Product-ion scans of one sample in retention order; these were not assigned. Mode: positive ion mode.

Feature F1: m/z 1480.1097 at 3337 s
(760.6471 100%)
(720.6228 99%)
(734.5769 51%)
(719.5320 37%)
(746.7397 35%)
(761.6414 32%)
(746.0661 24%)
(762.5706 23%)
(718.5559 17%)
(1421.1306 15%)
(735.5612 14%)
(759.6960 10%)
(744.6547 8%)
(944.6317 8%)
(774.6046 8%)
(775.7128 8%)
(748.6057 8%)
(733.7720 7%)
(736.5034 7%)
(732.6755 6%)
(776.7341 5%)
(749.7247 5%)
(1461.9216 5%)
(903.7430 4%)
(945.6245 4%)
(844.6333 3%)
(902.4913 3%)
(848.0015 3%)

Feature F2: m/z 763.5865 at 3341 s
(184.0084 100%)
(185.0176 43%)
(186.0230 26%)
(378.2574 6%)
(187.0486 5%)
(379.2737 4%)
(745.5789 2%)
(386.3536 2%)
(385.3511 1%)
(498.4344 1%)
(704.5667 1%)

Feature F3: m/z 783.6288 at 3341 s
(184.0617 100%)
(766.6315 17%)
(725.4866 17%)
(185.0243 10%)
(724.5730 4%)
(601.5398 3%)
(643.5627 3%)

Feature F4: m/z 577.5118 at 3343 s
(577.5192 100%)
(265.2093 59%)
(239.1602 30%)
(247.2352 11%)
(503.5149 10%)
(321.2463 9%)
(135.0683 6%)
(221.2019 4%)
(151.1166 3%)
(137.0303 3%)
(149.1134 3%)
(165.1583 3%)
(121.0701 3%)
(123.1349 2%)
(521.5074 2%)
(163.1414 2%)
(139.1075 2%)
(191.2124 2%)
(205.1471 2%)
(177.1993 1%)
(125.1385 1%)
(153.0901 1%)
(313.3230 1%)
(173.1730 1%)
(323.3389 1%)
(237.1012 1%)
(195.2429 1%)
(266.3129 1%)

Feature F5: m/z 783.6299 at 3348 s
(183.9860 100%)
(724.5132 29%)
(765.6161 20%)
(600.5632 5%)
(723.4860 3%)
(185.0064 2%)

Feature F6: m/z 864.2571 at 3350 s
(184.0089 100%)
(355.0280 73%)
(815.1782 70%)
(503.1966 26%)
(829.2188 26%)
(185.0404 19%)
(445.0880 19%)
(429.0830 15%)
(577.1221 14%)
(371.0651 11%)
(281.0580 9%)
(341.0825 9%)
(266.9827 6%)
(799.2197 5%)
(679.6786 4%)
(186.0296 3%)
(813.7931 3%)
(519.2948 3%)
(593.1840 3%)
(502.2633 3%)
(355.7435 2%)
(599.4468 2%)
(812.9102 2%)
(846.5652 2%)
(221.1381 2%)
(766.6376 2%)
(576.1553 1%)
(788.7347 1%)

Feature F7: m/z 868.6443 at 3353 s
(810.5782 100%)
(683.6404 47%)
(808.5780 10%)
(850.5085 8%)
(184.0501 6%)
(504.4749 6%)
(809.5682 5%)
(851.5074 5%)
(447.1723 4%)
(718.4828 4%)
(560.3225 3%)
(744.7429 2%)
(446.3600 2%)
(832.9763 2%)
(505.1038 2%)
(701.6368 2%)
(727.3854 2%)
(283.1986 2%)
(791.4143 2%)
(530.4865 1%)
(357.2737 1%)
(439.3683 1%)

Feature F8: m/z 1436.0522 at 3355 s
(577.5214 100%)
(786.5764 38%)
(734.0228 30%)
(885.5764 20%)
(718.6917 14%)
(626.4241 13%)
(650.4348 12%)
(953.0623 10%)
(760.7538 10%)
(730.5267 10%)
(734.7090 9%)
(788.6675 8%)
(1252.7382 7%)
(828.6738 6%)
(805.1882 6%)
(678.6669 6%)
(676.4819 5%)
(824.8237 4%)
(649.1976 4%)
(767.5067 4%)
(702.6222 4%)
(663.5536 3%)
(858.7722 3%)
(884.7450 3%)
(811.4846 2%)
(810.5797 2%)

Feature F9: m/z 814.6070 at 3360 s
(184.0721 100%)
(185.0756 33%)
(186.0764 28%)
(673.5120 20%)
(651.5295 7%)
(164.0073 7%)
(187.0800 5%)
(120.9654 4%)
(124.9991 4%)
(771.4863 2%)

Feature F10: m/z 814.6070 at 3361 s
(771.4701 100%)
(673.5431 83%)
(183.9922 59%)
(185.0362 28%)
(186.0581 19%)
(691.6091 7%)
(674.4725 7%)
(772.4207 6%)
(187.0688 5%)
(530.3422 3%)
(755.6750 2%)
(629.6614 2%)
(796.7682 2%)
(487.2885 1%)
(651.2271 1%)

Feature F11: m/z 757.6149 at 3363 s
(184.0239 100%)
(616.5538 36%)
(698.4819 22%)
(739.5865 18%)
(697.4563 3%)
(574.4629 3%)
(615.5250 2%)
(185.1705 1%)
(633.6294 1%)

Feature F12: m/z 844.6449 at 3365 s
(703.5592 100%)
(659.6951 84%)
(183.9753 28%)
(786.6631 24%)
(826.6940 10%)
(785.5540 9%)
(784.6232 3%)
(524.5048 3%)
(661.6088 3%)
(787.5693 2%)
(185.0159 2%)
(704.3246 2%)
(705.4458 2%)
(810.7297 2%)
(673.6248 1%)
(658.3832 1%)
(186.1740 1%)
(801.5975 1%)
(330.2344 1%)
(714.6470 1%)
(809.5319 1%)
(701.8541 1%)
(506.3377 1%)
(657.6320 1%)

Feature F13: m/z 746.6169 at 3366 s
(184.0278 100%)
(605.5520 78%)
(184.9721 16%)
(728.5851 16%)
(577.5226 11%)
(604.5244 9%)
(603.6575 5%)
(703.5341 2%)
(606.5198 2%)

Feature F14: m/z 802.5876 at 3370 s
(784.6234 100%)
(184.0043 98%)
(416.2896 45%)
(387.2889 16%)
(414.3083 14%)
(743.5901 14%)
(742.5527 8%)
(389.3222 4%)
(619.5192 4%)
(661.5897 3%)
(388.1590 3%)
(524.4401 3%)
(678.5522 3%)
(785.6915 2%)
(618.7067 2%)
(198.0193 2%)
(518.3213 2%)
(184.8677 2%)
(759.5243 2%)
(415.2685 1%)
(744.7292 1%)
(417.1457 1%)

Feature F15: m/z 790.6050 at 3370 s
(184.0718 100%)
(186.0761 34%)
(185.0754 33%)
(187.0797 8%)
(124.9989 3%)
(104.1065 1%)

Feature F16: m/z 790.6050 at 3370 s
(183.9816 100%)
(184.9905 42%)
(185.9618 42%)
(187.0377 11%)
(605.5874 11%)
(649.6307 11%)
(747.5588 8%)
(772.6398 4%)
(404.2573 3%)
(187.9714 3%)
(731.4955 2%)
(527.4565 2%)
(405.2301 2%)
(550.3668 2%)
(528.4063 1%)
(526.4313 1%)
(607.6313 1%)
(508.2886 1%)
(524.4902 1%)
(606.5035 1%)

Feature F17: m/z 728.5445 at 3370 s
(365.2296 100%)
(587.5038 94%)
(364.2328 82%)
(366.2310 45%)
(710.5284 31%)
(363.2203 14%)
(391.2436 7%)
(184.0069 6%)
(669.4619 6%)
(390.3352 5%)
(392.3148 5%)
(389.3627 3%)
(588.4899 2%)
(388.3145 1%)
(338.2462 1%)

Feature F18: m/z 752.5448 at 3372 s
(611.5399 100%)
(365.2419 50%)
(388.2608 38%)
(364.2494 32%)
(393.2704 28%)
(734.5505 26%)
(366.2311 22%)
(394.2896 20%)
(392.2791 19%)
(389.2582 15%)
(416.2502 10%)
(387.2806 8%)
(360.2145 7%)
(361.2273 7%)
(359.1943 5%)
(391.2817 4%)
(390.3378 2%)
(612.3473 2%)
(337.3124 2%)
(184.0753 1%)
(266.2734 1%)
(362.3081 1%)
(267.2850 1%)

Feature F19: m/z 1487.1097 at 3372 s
(744.6851 100%)
(603.5616 71%)
(770.5223 43%)
(786.7537 38%)
(702.6381 31%)
(812.7205 13%)
(911.8253 12%)
(884.5818 11%)
(756.5375 10%)
(678.4758 10%)
(826.8789 9%)
(749.7780 7%)
(871.6759 6%)
(800.7139 6%)
(750.3916 5%)
(810.4973 5%)

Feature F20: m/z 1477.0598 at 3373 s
(760.5839 100%)
(718.6176 99%)
(786.6139 92%)
(692.6213 72%)
(774.7342 33%)
(744.7189 32%)
(1419.1995 21%)
(758.4685 16%)
(706.5592 14%)
(745.6882 14%)
(691.6866 13%)
(800.5018 12%)
(787.4645 12%)
(690.7404 11%)
(1176.6533 11%)
(1459.9945 11%)
(761.8619 10%)
(943.7930 10%)
(478.6933 9%)
(666.5573 9%)
(814.7501 9%)
(788.6981 9%)
(917.7427 8%)
(944.7308 8%)
(872.6758 8%)
(746.6544 8%)
(794.7214 8%)
(771.6042 7%)

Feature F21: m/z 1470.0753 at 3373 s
(735.5994 100%)
(734.6207 44%)
(736.6036 31%)
(749.6296 18%)
(1410.8826 16%)
(748.5394 14%)
(744.4451 9%)
(733.7750 5%)
(603.5172 5%)
(918.9315 4%)
(750.7225 3%)
(737.7019 3%)
(764.6217 2%)
(903.5598 2%)
(752.5104 2%)
(917.5956 2%)
(722.7921 1%)
(1287.1266 1%)
(583.4541 1%)
(390.2912 1%)

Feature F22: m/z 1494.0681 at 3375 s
(761.6066 100%)
(735.5673 96%)
(762.6252 78%)
(734.5555 52%)
(748.6371 47%)
(760.6397 44%)
(736.5475 41%)
(749.5643 17%)
(750.5694 10%)
(775.6213 10%)
(1436.9708 10%)
(787.6362 8%)
(786.6675 8%)
(776.6732 7%)
(774.6473 6%)
(945.8389 5%)
(707.5829 4%)
(788.6404 4%)
(708.5439 4%)
(918.6332 4%)
(763.5884 4%)
(724.5863 3%)
(944.6697 3%)
(971.7675 3%)
(710.3469 3%)
(917.7402 3%)
(751.6245 2%)
(892.7075 2%)

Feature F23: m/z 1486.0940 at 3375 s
(768.6700 100%)
(718.7619 66%)
(726.5758 46%)
(1427.0559 43%)
(750.6082 40%)
(735.7235 38%)
(736.6659 37%)
(749.6982 34%)
(627.5888 33%)
(1396.1476 31%)
(810.5897 27%)
(1440.1635 24%)
(700.7988 22%)
(791.7173 19%)
(892.7703 19%)
(676.4545 19%)
(782.5090 18%)
(912.6024 18%)
(650.5684 17%)
(1452.0190 16%)
(517.4123 16%)
(734.7593 14%)
(576.8876 13%)
(786.7793 12%)
(1469.0588 12%)
(1468.2493 12%)
(763.6252 12%)
(740.5800 11%)

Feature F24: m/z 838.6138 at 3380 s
(183.9965 100%)
(185.0002 25%)
(185.9845 10%)
(653.6592 3%)
(526.3230 2%)
(525.3737 1%)
(507.3804 1%)
(552.4253 1%)

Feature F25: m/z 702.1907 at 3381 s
(237.0242 100%)
(239.0242 44%)
(238.0448 34%)
(311.0425 12%)
(561.4920 8%)
(206.9577 8%)
(313.0477 7%)
(184.0756 7%)
(387.0720 6%)
(312.0202 6%)
(357.0026 4%)
(431.0513 4%)
(365.2365 4%)
(364.2867 3%)
(385.1162 3%)
(209.0087 3%)
(685.1870 3%)
(355.0696 3%)
(389.0923 3%)
(207.9641 2%)
(386.1880 2%)
(684.5237 2%)
(683.4869 2%)
(356.0580 2%)
(670.1227 1%)
(429.0496 1%)
(388.0452 1%)
(430.1517 1%)

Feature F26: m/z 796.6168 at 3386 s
(183.9930 100%)
(627.5447 98%)
(655.5296 60%)
(654.5448 10%)
(184.9825 5%)
(653.5465 5%)
(737.5691 3%)
(341.2742 2%)
(185.9386 2%)
(170.0352 1%)
(508.5596 1%)
(774.9855 1%)
(632.9056 1%)

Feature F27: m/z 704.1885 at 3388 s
(184.0158 100%)
(239.0146 90%)
(237.0300 83%)
(237.9855 53%)
(240.0310 16%)
(313.0395 13%)
(241.1158 10%)
(387.0752 9%)
(185.0289 7%)
(312.1137 7%)
(207.0061 7%)
(314.0685 7%)
(389.1101 6%)
(315.0693 6%)
(208.0101 5%)
(357.0965 5%)
(311.0945 4%)
(359.1268 4%)
(672.2047 4%)
(686.5638 4%)
(687.2584 4%)
(358.0694 4%)
(563.4434 4%)
(562.4766 3%)
(208.9782 3%)
(431.2344 3%)
(388.0901 3%)
(685.5646 3%)

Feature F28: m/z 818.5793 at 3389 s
(184.0140 100%)
(677.5448 59%)
(800.5614 52%)
(633.5782 22%)
(759.5934 13%)
(775.5010 7%)
(678.2406 4%)
(758.5856 3%)
(676.4714 3%)
(524.4559 3%)
(760.4019 3%)
(688.5922 3%)
(801.5676 2%)
(784.6921 2%)
(708.5544 2%)
(635.5994 2%)
(659.7134 2%)
(185.0651 2%)
(534.4515 2%)
(550.0892 2%)
(774.5116 1%)
(578.4964 1%)
(675.7538 1%)
(552.4334 1%)

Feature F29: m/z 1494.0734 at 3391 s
(734.6095 100%)
(761.6982 83%)
(760.6414 79%)
(735.5965 76%)
(775.6832 19%)
(1436.1951 11%)
(774.7131 9%)
(943.6575 9%)
(748.7476 9%)
(749.6751 8%)
(787.5226 7%)
(721.4683 7%)
(776.6576 6%)
(768.6666 6%)
(708.4654 5%)
(769.5665 5%)
(918.6780 5%)
(736.4872 4%)
(726.4600 3%)
(747.7379 3%)
(931.6221 3%)
(777.7604 3%)
(908.5465 3%)
(917.6520 3%)
(707.5331 3%)
(902.5830 3%)
(326.3027 2%)
(889.6793 2%)

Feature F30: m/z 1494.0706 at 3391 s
(734.5537 100%)
(760.5606 85%)
(748.7141 24%)
(788.6839 17%)
(707.6429 17%)
(787.6633 16%)
(774.6180 14%)
(776.7502 11%)
(1435.1293 9%)
(786.6827 8%)
(706.6831 7%)
(735.4901 6%)
(775.6449 5%)
(943.1133 5%)
(931.8287 4%)
(746.6252 4%)
(722.4510 4%)
(627.7028 3%)
(790.6282 3%)
(721.4418 3%)
(719.5978 3%)
(708.5309 3%)
(726.6933 3%)
(720.5985 3%)
(768.5751 3%)
(733.4565 3%)
(917.4620 3%)
(944.3016 3%)

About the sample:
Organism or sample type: Mus musculus
Preparation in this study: Modified Folch chloroform-methanol-water extraction; lipid layer in methanol; nanoUPLC HSS T3 column, 90 min gradient; Velos Orbitrap, HCD and CID, positive mode.
Material: lung
Method: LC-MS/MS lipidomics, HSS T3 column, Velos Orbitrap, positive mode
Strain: C57BL/6J
Project: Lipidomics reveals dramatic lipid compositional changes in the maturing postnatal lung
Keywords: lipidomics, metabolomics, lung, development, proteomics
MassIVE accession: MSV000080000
